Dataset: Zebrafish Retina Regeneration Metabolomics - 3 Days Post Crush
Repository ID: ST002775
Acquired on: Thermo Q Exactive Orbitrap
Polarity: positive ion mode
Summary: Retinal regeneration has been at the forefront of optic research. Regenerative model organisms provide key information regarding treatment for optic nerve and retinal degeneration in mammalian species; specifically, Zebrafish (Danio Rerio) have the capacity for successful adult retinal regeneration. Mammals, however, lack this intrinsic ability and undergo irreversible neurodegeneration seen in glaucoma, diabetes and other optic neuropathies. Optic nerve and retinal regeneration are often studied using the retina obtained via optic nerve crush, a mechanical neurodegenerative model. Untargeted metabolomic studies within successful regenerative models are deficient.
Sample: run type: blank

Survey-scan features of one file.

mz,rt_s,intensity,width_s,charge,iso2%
140.032,244,1.7e6,3,-,-
187.144,244,1.1e6,5,-,-
139.050,244,4.0e5,6,-,-
197.128,244,3.0e5,4,-,-
128.071,244,3.0e5,4,-,-
104.107,244,2.4e5,4,-,-
198.995,244,2.2e5,5,-,-
146.081,244,1.9e5,5,-,-
233.076,244,1.7e5,4,-,-
118.123,244,1.4e5,6,-,-
162.112,244,1.2e5,68,-,-
134.117,244,1.0e5,4,-,-
183.113,244,9.9e4,3,-,-
156.113,244,9.2e4,26,-,-
198.123,244,8.7e4,5,-,-
135.101,245,3.8e6,12,-,-
162.013,245,3.7e5,4,-,-
169.170,245,2.2e5,14,-,-
173.128,245,1.1e5,17,-,-
75.056,245,1.0e5,43,-,-
172.979,246,8.6e4,7,-,-
122.096,247,7.1e5,35,1,-
150.128,247,2.3e5,41,-,-
189.073,247,1.6e5,6,-,-
267.936,247,1.3e5,34,-,-
130.097,247,1.1e5,45,-,-
136.112,248,2.0e5,41,-,-
103.956,249,6.4e5,64,-,-
145.985,249,3.1e5,59,-,-
115.123,249,1.8e5,28,-,-
137.107,249,9.5e4,4,-,-
139.123,250,1.9e5,40,-,-
114.091,252,7.6e6,4,-,-
164.143,252,1.8e5,50,-,-
181.139,252,1.1e5,22,-,-
146.980,253,3.5e6,65,1,-
141.958,253,1.3e5,24,-,-
87.092,253,1.0e5,48,-,-
144.982,254,7.2e6,20,-,-
135.101,254,4.0e6,13,-,-
